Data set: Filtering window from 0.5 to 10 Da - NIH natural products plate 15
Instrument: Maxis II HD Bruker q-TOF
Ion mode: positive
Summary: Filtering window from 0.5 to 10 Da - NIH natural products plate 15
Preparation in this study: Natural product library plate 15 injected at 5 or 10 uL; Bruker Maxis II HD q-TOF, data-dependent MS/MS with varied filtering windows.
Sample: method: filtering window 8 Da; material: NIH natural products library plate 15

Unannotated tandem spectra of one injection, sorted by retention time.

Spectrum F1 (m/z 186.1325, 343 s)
(61.0109, 8); (75.0274, 8); (79.0214, 6); (93.0375, 5); (97.9682, 9); (97.9915, 16); (99.0606, 8); (107.0506, 5); (113.9632, 10); (127.0942, 48); (128.0957, 9); (131.9733, 5); (141.9596, 43); (143.0920, 5); (144.9860, 5); (145.1052, 76); (146.1066, 17); (147.0447, 5); (157.0299, 5); (159.9684, 16); (161.1030, 4); (163.1150, 100); (164.1146, 15); (165.1126, 5); (166.0408, 6); (175.0372, 9); (181.1252, 13); (186.1315, 24)

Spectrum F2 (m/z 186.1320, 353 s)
(61.0103, 8); (75.0267, 11); (79.0256, 8); (97.9684, 10); (99.0619, 6); (114.9578, 4); (127.0937, 36); (128.0945, 6); (141.9592, 31); (143.0890, 6); (143.9609, 4); (145.1044, 75); (146.1079, 11); (147.1019, 4); (159.9694, 13); (161.0998, 9); (163.1156, 100); (164.1170, 15); (181.1269, 12); (183.1357, 25); (186.1309, 10)

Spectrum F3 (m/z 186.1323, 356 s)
(61.0124, 8); (72.9381, 4); (75.0267, 6); (79.0209, 7); (89.0417, 11); (93.0359, 6); (97.9680, 7); (107.0530, 9); (113.9636, 6); (117.0725, 5); (121.0702, 4); (127.0940, 42); (128.0979, 7); (141.9584, 28); (143.0894, 5); (145.1041, 80); (146.1076, 16); (147.1010, 5); (156.0172, 4); (159.9720, 10); (163.1150, 100); (164.1174, 19); (174.0267, 10); (181.1257, 13); (183.0301, 8); (186.1324, 19)

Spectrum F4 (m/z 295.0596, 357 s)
(113.0620, 10); (120.0797, 51); (159.0796, 14); (173.0289, 14); (173.1011, 9); (177.0865, 10); (217.0480, 19); (221.1216, 11); (222.1262, 15); (223.1301, 8); (235.0961, 26); (237.0743, 12); (255.0603, 16); (255.0857, 19); (256.0693, 27); (257.2483, 19); (262.1564, 11); (266.1476, 10); (273.0713, 9); (274.0874, 10); (275.2563, 11); (276.1251, 10); (277.0407, 11); (277.0633, 10); (291.1548, 18); (293.1363, 15); (293.1723, 17); (295.0567, 100)

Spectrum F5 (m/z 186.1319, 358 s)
(61.0116, 6); (75.0254, 7); (77.0073, 5); (79.0217, 5); (93.0370, 4); (97.9703, 8); (99.0620, 7); (113.9625, 5); (127.0939, 45); (128.0946, 6); (141.9590, 25); (145.1049, 79); (146.1059, 11); (148.9717, 4); (159.9693, 9); (163.1149, 100); (164.1170, 15); (165.1127, 6); (181.1280, 9); (186.1328, 12)

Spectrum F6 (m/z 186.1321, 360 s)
(61.0115, 7); (72.9367, 5); (75.0265, 11); (79.0213, 8); (81.0704, 4); (89.0428, 8); (97.9690, 6); (99.0619, 7); (107.0509, 4); (113.9633, 10); (127.0942, 49); (128.0958, 7); (141.9589, 32); (142.0649, 6); (143.0871, 5); (145.1043, 73); (146.1085, 9); (147.1015, 5); (151.0413, 5); (159.9684, 21); (163.1149, 100); (164.1168, 18); (165.1119, 5); (181.1256, 9); (186.1302, 15)

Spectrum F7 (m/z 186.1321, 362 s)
(61.0103, 6); (75.0269, 7); (79.0228, 6); (97.9686, 7); (109.0997, 4); (113.9632, 5); (127.0942, 37); (128.0960, 14); (141.9601, 30); (143.0872, 4); (145.1044, 81); (146.1041, 10); (147.1037, 6); (159.9683, 15); (161.1019, 4); (163.1150, 100); (164.1181, 14); (165.1157, 7); (181.1250, 10); (186.1322, 14)

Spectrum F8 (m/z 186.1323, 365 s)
(61.0119, 11); (75.0263, 8); (77.0070, 4); (79.0209, 9); (89.0435, 6); (97.9703, 7); (99.0620, 8); (103.0563, 5); (113.9651, 5); (127.0942, 51); (128.0946, 5); (141.9581, 22); (145.1047, 61); (146.1062, 7); (159.9691, 6); (163.1151, 100); (164.1162, 11); (181.1264, 15); (186.1316, 14)

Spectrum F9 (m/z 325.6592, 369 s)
(123.0437, 7); (137.0563, 2); (147.0488, 2); (162.9704, 2); (163.0626, 2); (185.1323, 2); (186.9262, 4); (205.0848, 3); (219.0691, 1); (221.1324, 2); (239.1633, 2); (246.9290, 7); (248.9919, 2); (261.1459, 2); (267.2687, 2); (275.1664, 6); (281.1194, 2); (283.0660, 2); (285.2898, 3); (291.1208, 2); (293.1728, 3); (306.1893, 2); (310.1544, 2); (318.6613, 4); (322.1972, 1); (322.2422, 2); (323.1926, 3); (325.6565, 100)

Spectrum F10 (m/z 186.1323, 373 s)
(75.0271, 6); (79.0221, 4); (89.0437, 5); (97.9692, 7); (99.0616, 5); (113.9650, 6); (121.0681, 5); (127.0941, 48); (128.0961, 7); (141.9599, 20); (145.1053, 85); (146.1065, 13); (147.1024, 5); (159.9679, 8); (163.1154, 100); (164.1180, 18); (181.1253, 11); (186.1308, 14)

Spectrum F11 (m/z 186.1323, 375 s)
(61.0106, 7); (75.0252, 5); (99.0620, 5); (113.9626, 8); (127.0950, 38); (128.0980, 6); (141.9583, 20); (145.1052, 73); (146.1045, 18); (159.9692, 10); (163.1147, 100); (164.1192, 15); (165.1142, 6); (181.1254, 10); (186.1291, 12)

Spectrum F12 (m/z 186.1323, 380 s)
(61.0111, 6); (75.0271, 10); (97.9677, 5); (107.0523, 5); (113.9630, 8); (127.0941, 47); (128.0950, 10); (141.9582, 15); (145.1050, 80); (146.1058, 18); (147.1001, 5); (159.9684, 8); (163.1149, 100); (164.1172, 11); (165.1140, 4); (181.1248, 8); (186.1312, 19)

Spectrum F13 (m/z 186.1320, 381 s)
(61.0112, 6); (75.0261, 8); (79.0215, 6); (89.0426, 6); (99.0614, 5); (127.0941, 42); (128.0970, 7); (141.9589, 19); (145.1051, 78); (146.1067, 13); (147.1035, 4); (159.9693, 8); (163.1153, 100); (164.1181, 15); (165.1137, 5); (181.1262, 11); (186.1304, 17)

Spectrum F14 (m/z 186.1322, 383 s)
(61.0103, 5); (75.0281, 10); (79.0217, 5); (97.9687, 6); (99.0638, 6); (107.0531, 4); (113.9629, 5); (127.0944, 47); (128.0963, 7); (141.9595, 17); (145.1048, 83); (146.1060, 15); (147.1034, 5); (159.9695, 6); (163.1155, 100); (164.1168, 12); (181.1234, 6); (186.1311, 20)

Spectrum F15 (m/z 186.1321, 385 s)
(61.0108, 7); (75.0269, 9); (79.0207, 4); (99.0630, 10); (127.0936, 45); (128.0953, 5); (141.9585, 15); (145.1043, 69); (146.1056, 10); (159.9689, 8); (163.1150, 100); (164.1167, 14); (165.1179, 6); (181.1258, 9); (186.1316, 12)

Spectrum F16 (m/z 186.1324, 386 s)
(61.0117, 9); (75.0270, 12); (79.0211, 4); (89.0433, 6); (99.0631, 5); (113.9637, 5); (127.0940, 45); (141.9590, 18); (145.1047, 75); (146.1066, 11); (159.9701, 7); (163.1148, 100); (164.1186, 17); (165.1127, 5); (181.1253, 12); (186.1317, 15)

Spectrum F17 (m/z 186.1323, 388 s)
(61.0107, 9); (75.0261, 7); (79.0210, 5); (89.0402, 6); (97.9685, 5); (99.0637, 8); (127.0936, 51); (141.9591, 14); (145.1047, 70); (146.1069, 11); (159.9706, 6); (163.1151, 100); (164.1168, 13); (165.1132, 8); (181.1260, 9); (186.1309, 18)

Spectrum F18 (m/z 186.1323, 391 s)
(61.0115, 7); (75.0268, 7); (79.0216, 6); (89.0424, 5); (97.9685, 5); (113.9657, 4); (121.0668, 4); (127.0940, 47); (128.0963, 7); (141.9593, 16); (145.1046, 58); (146.1065, 10); (159.9685, 5); (163.1152, 100); (164.1162, 15); (181.1263, 8); (186.1319, 16)

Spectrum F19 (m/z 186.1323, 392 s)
(61.0113, 8); (75.0260, 14); (89.0417, 6); (97.9699, 5); (99.0629, 5); (113.9643, 4); (127.0945, 44); (128.0948, 6); (141.9603, 17); (145.1041, 66); (146.1075, 11); (159.9687, 10); (163.1151, 100); (164.1179, 13); (165.1107, 4); (181.1273, 10); (186.1315, 17)

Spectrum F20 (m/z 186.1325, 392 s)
(61.0114, 6); (75.0268, 10); (89.0422, 4); (99.0621, 4); (127.0943, 51); (128.0960, 6); (141.9586, 13); (145.1044, 81); (146.1063, 14); (159.9718, 6); (163.1155, 100); (164.1163, 18); (181.1249, 8); (186.1308, 15)

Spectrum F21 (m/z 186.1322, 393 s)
(61.0105, 5); (75.0269, 8); (79.0214, 6); (89.0413, 5); (99.0616, 7); (127.0942, 45); (128.0946, 9); (141.9584, 19); (145.1044, 66); (146.1070, 12); (159.9697, 6); (163.1154, 100); (164.1166, 15); (165.1141, 5); (181.1245, 10); (186.1327, 13)

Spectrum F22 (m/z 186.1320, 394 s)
(61.0112, 9); (75.0275, 7); (79.0230, 6); (89.0429, 7); (99.0622, 9); (113.9641, 5); (127.0937, 38); (128.0967, 6); (141.9581, 13); (145.1050, 69); (146.1074, 10); (163.1154, 100); (164.1163, 12); (181.1289, 9); (186.1310, 18)

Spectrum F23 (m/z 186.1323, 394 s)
(61.0116, 4); (75.0264, 7); (79.0201, 7); (99.0624, 6); (113.9636, 4); (127.0943, 45); (128.0961, 5); (141.9591, 13); (145.1044, 67); (146.1071, 10); (159.9710, 10); (163.1152, 100); (164.1167, 10); (181.1255, 8); (186.1314, 13)

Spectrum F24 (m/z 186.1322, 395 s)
(61.0110, 4); (75.0265, 7); (89.0416, 7); (99.0623, 6); (113.9639, 4); (127.0941, 46); (128.0973, 6); (141.9585, 16); (145.1043, 77); (146.1054, 12); (163.1148, 100); (164.1171, 13); (165.1131, 5); (181.1273, 11); (186.1316, 15)

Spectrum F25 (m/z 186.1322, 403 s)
(61.0110, 8); (75.0266, 8); (89.0417, 7); (97.9697, 6); (99.0616, 7); (103.0579, 6); (113.9636, 6); (127.0942, 53); (128.0966, 6); (141.9600, 22); (145.1047, 74); (146.1065, 7); (147.1030, 4); (159.9677, 10); (163.1151, 100); (164.1159, 16); (165.1137, 8); (181.1273, 10); (186.1312, 17)

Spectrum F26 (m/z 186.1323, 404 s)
(72.9369, 7); (75.0268, 7); (79.0222, 10); (89.0414, 8); (93.0392, 4); (97.9684, 10); (99.0634, 13); (107.0554, 4); (113.9627, 12); (127.0948, 46); (128.0977, 9); (141.9590, 41); (143.0885, 5); (145.1045, 86); (146.1049, 15); (159.9721, 19); (163.1151, 100); (164.1154, 13); (165.1123, 5); (169.0869, 6); (181.1263, 12); (181.9509, 4); (186.1323, 20)

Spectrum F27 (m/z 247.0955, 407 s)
(81.0187, 6); (123.1196, 5); (135.1142, 6); (151.0759, 11); (152.0785, 18); (162.9728, 14); (163.9757, 7); (164.0396, 6); (164.9761, 9); (166.9649, 8); (168.9187, 49); (169.0486, 7); (169.0899, 5); (170.9155, 14); (170.9536, 10); (180.9849, 15); (182.9808, 7); (186.9279, 46); (188.9212, 12); (194.0880, 6); (209.9381, 5); (230.9639, 6); (231.1459, 10); (233.0680, 6); (243.1194, 10); (244.2106, 7); (245.1019, 29); (247.0939, 100)

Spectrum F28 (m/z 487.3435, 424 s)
(69.0699, 8); (109.1032, 11); (125.0892, 8); (127.1123, 11); (135.0853, 8); (140.0649, 8); (151.1100, 10); (161.0892, 8); (173.1392, 7); (175.1140, 10); (189.1389, 8); (203.1447, 9); (205.1634, 12); (257.0631, 10); (261.1138, 11); (267.1709, 8); (290.1308, 23); (302.2213, 11); (343.2215, 7); (357.1371, 9); (368.1116, 8); (413.2660, 10); (445.1481, 7); (451.3200, 8); (469.3348, 18); (471.3426, 20); (485.3199, 8); (487.3466, 100)

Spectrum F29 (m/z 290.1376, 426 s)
(93.0720, 63); (127.0803, 60); (129.0568, 38); (155.0773, 49); (170.9803, 61); (171.0044, 52); (171.1449, 80); (177.0030, 58); (209.1145, 44); (214.9933, 47); (219.0326, 68); (230.9634, 46); (237.1199, 42); (245.0822, 92); (246.0860, 46); (247.0325, 100); (247.0760, 58); (254.1034, 47); (268.1467, 42); (269.2205, 41); (271.1676, 69); (273.1959, 43); (275.2010, 61); (286.0570, 59); (286.0897, 68); (287.0830, 84); (287.1068, 47); (288.1989, 54)

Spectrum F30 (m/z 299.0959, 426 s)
(238.0645, 4); (266.0591, 10); (267.0627, 2); (284.0698, 19); (285.0725, 3); (299.0961, 100)

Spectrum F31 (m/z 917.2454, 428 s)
(321.0744, 100); (322.0773, 22); (619.1567, 5)

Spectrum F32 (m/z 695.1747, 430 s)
(321.0732, 100); (322.0766, 22); (397.0889, 11)

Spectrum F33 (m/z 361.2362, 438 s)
(291.1928, 2); (344.0878, 2); (359.1111, 30); (361.2355, 100)

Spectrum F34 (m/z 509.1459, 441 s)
(121.0646, 1); (144.0755, 1); (192.0602, 1); (212.0763, 1); (229.0222, 1); (234.1213, 1); (262.1264, 1); (322.1157, 1); (324.1462, 1); (337.1085, 1); (387.2270, 1); (449.1107, 1); (481.1481, 15); (482.1536, 5); (505.3157, 1); (506.2209, 1); (506.2929, 1); (506.3103, 1); (507.2787, 2); (507.3307, 1); (509.1433, 100)

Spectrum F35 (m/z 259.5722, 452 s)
(59.0542, 23); (105.0702, 14); (111.0781, 15); (151.9241, 14); (159.1324, 15); (162.9780, 13); (172.9749, 13); (178.9476, 44); (180.1396, 45); (180.9408, 16); (181.0816, 35); (181.1331, 12); (196.9563, 15); (197.9481, 12); (197.9736, 34); (217.1266, 12); (230.0506, 20); (233.9892, 12); (236.0071, 16); (239.0683, 15); (241.0532, 14); (241.0793, 13); (248.0605, 100); (256.2630, 20); (257.0678, 99); (257.0961, 18); (257.1523, 56); (257.2464, 77)

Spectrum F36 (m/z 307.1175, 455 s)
(123.0468, 5); (123.1172, 7); (152.9446, 33); (154.9877, 13); (161.1341, 6); (170.9549, 18); (172.9572, 6); (188.9650, 12); (212.1006, 24); (213.1034, 5); (217.1586, 7); (227.0712, 5); (230.9599, 23); (231.9532, 5); (232.9569, 12); (233.0220, 8); (246.9325, 6); (248.9717, 29); (250.9636, 8); (258.8706, 5); (263.1632, 18); (273.1474, 6); (277.0480, 7); (289.0208, 7); (291.1630, 9); (303.1603, 6); (305.1593, 9); (307.1161, 100)

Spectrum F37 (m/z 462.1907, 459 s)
(91.0556, 1); (151.0382, 1); (218.0780, 1); (278.1046, 2); (283.0559, 1); (310.1285, 23); (311.1339, 4); (323.0510, 2); (341.1019, 2); (359.1132, 4); (377.1223, 1); (405.0988, 2); (419.1235, 3); (432.1390, 1); (459.1081, 2); (459.1907, 1); (459.2747, 1); (462.1879, 100)

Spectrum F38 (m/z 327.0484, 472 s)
(79.0216, 49); (95.0905, 68); (121.0894, 26); (133.0666, 31); (141.0888, 32); (152.9475, 29); (154.9845, 26); (166.9698, 25); (167.1035, 27); (168.9182, 67); (181.1219, 34); (186.9269, 100); (188.9274, 34); (194.1266, 24); (205.1212, 36); (211.1417, 28); (246.9272, 49); (247.0973, 33); (248.9254, 65); (261.1880, 39); (273.1837, 29); (277.2180, 89); (285.2757, 68); (286.2793, 29); (302.0809, 25); (324.1894, 33); (325.1901, 38); (327.0476, 82)

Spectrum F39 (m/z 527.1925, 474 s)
(169.0509, 11); (169.0847, 9); (191.0702, 8); (195.0660, 73); (196.0699, 10); (219.0652, 25); (221.0792, 6); (255.1039, 7); (267.0607, 6); (268.0717, 9); (271.0963, 34); (272.1002, 8); (283.0965, 10); (284.1019, 8); (295.0666, 6); (296.0649, 9); (299.0916, 100); (300.0925, 23); (312.0618, 7); (315.1233, 6); (327.0862, 80); (328.0905, 14); (329.0974, 5); (331.1190, 7); (359.1109, 30); (360.1157, 7); (367.1189, 6); (510.2165, 6)

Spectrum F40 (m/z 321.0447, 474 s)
(162.9739, 4); (289.0169, 100); (290.0193, 20); (291.0160, 7); (307.0291, 7); (321.0423, 19)

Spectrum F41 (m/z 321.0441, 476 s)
(162.9734, 9); (180.9862, 5); (223.1134, 16); (239.1074, 5); (240.9881, 5); (265.1605, 19); (281.1505, 4); (289.0168, 100); (290.0207, 17); (291.0167, 4); (307.0231, 5); (321.0409, 20)

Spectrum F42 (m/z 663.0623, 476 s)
(140.0693, 40); (155.1119, 5); (182.0859, 6); (209.1333, 5); (211.1082, 8); (223.1036, 6); (239.1060, 11); (277.2154, 5); (281.1581, 25); (303.1516, 11); (304.1531, 10); (305.1721, 13); (325.1800, 5); (327.0531, 7); (341.1776, 28); (343.0274, 100); (344.0256, 34); (345.0314, 8); (357.0136, 51); (358.0204, 10); (359.0076, 16); (383.1849, 23); (384.1855, 7); (423.0541, 6); (543.2146, 20); (543.2487, 7); (545.2156, 5); (660.3187, 7)

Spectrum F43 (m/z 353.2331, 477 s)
(155.1052, 15); (176.9901, 8); (181.1224, 100); (182.1295, 9); (195.0011, 15); (203.0360, 6); (207.1363, 6); (239.1100, 6); (249.0130, 6); (249.0252, 9); (249.0356, 5); (275.0151, 6); (277.1413, 8); (281.1476, 12); (293.0180, 9); (295.0551, 8); (297.1478, 5); (309.0769, 23); (309.1206, 6); (309.1476, 9); (310.0813, 7); (321.0149, 26); (323.0149, 11); (337.0706, 7); (350.2025, 6); (351.1797, 6); (351.2168, 14); (353.2289, 41)

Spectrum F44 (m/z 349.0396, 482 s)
(215.1075, 6); (226.2172, 24); (227.2205, 5); (243.0998, 5); (244.1106, 4); (317.0114, 100); (318.0143, 15); (319.0090, 7); (335.0239, 6); (345.2767, 4); (347.1493, 12); (347.1800, 6); (349.0369, 17)

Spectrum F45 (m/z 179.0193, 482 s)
(97.9693, 6); (101.0034, 100); (102.9965, 4); (116.0051, 7); (119.0496, 13); (135.0814, 14); (141.9600, 24); (146.0059, 7); (159.9705, 10); (162.9732, 7); (163.0410, 7)

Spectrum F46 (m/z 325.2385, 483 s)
(81.0687, 37); (83.0865, 35); (95.0496, 34); (95.0863, 49); (97.1072, 40); (103.0390, 36); (109.1047, 47); (113.0608, 34); (121.0970, 33); (123.0800, 52); (135.1186, 62); (137.1352, 36); (166.9665, 33); (168.9164, 34); (187.1178, 48); (195.1743, 45); (221.1547, 35); (223.1303, 36); (244.9448, 42); (246.9332, 89); (247.9311, 44); (273.1834, 63); (285.2801, 100); (289.1830, 52); (307.1878, 39); (322.1701, 47); (323.2017, 46); (323.2259, 63)

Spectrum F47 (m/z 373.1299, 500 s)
(93.0703, 1); (97.0666, 2); (131.0848, 1); (132.0890, 1); (141.0173, 1); (161.0968, 1); (161.1355, 2); (171.1121, 1); (178.0585, 2); (181.0517, 5); (181.1215, 2); (182.1243, 1); (199.1366, 1); (214.9428, 2); (214.9931, 1); (221.1157, 2); (232.9541, 2); (269.1339, 2); (281.1383, 2); (293.1435, 1); (297.1096, 1); (313.1618, 1); (355.2054, 1); (357.0940, 1); (357.1606, 2); (371.1419, 1); (371.1693, 1); (373.1270, 100)

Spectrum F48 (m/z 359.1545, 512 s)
(191.0724, 50); (192.0745, 5); (195.0690, 100); (196.0698, 14); (359.1520, 77)

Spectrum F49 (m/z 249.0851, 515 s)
(168.9173, 5); (186.9277, 8); (191.0691, 13); (206.0422, 9); (207.0383, 100); (208.0526, 14); (208.0597, 10); (217.0618, 43); (218.0380, 5); (226.0673, 24); (237.0593, 7); (245.1001, 9)

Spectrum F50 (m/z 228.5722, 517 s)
(95.0828, 5); (116.0065, 4); (127.0769, 6); (149.0562, 5); (149.1359, 4); (151.0758, 7); (152.9448, 8); (163.9656, 4); (188.9621, 5); (193.1217, 5); (195.0513, 7); (195.0659, 7); (195.1365, 4); (199.0532, 6); (200.0765, 4); (207.0342, 9); (208.0613, 9); (217.0622, 100); (218.0765, 13); (219.0608, 10); (224.1311, 7); (225.1124, 9); (225.1505, 7); (225.1966, 5); (226.0676, 69)

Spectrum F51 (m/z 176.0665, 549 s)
(84.9960, 9); (97.9921, 8); (101.0031, 35); (103.0073, 14); (119.0489, 10); (121.0287, 21); (126.0222, 9); (144.0329, 17); (149.0604, 100); (150.0623, 11); (162.0444, 6); (173.0790, 8); (176.0681, 5)
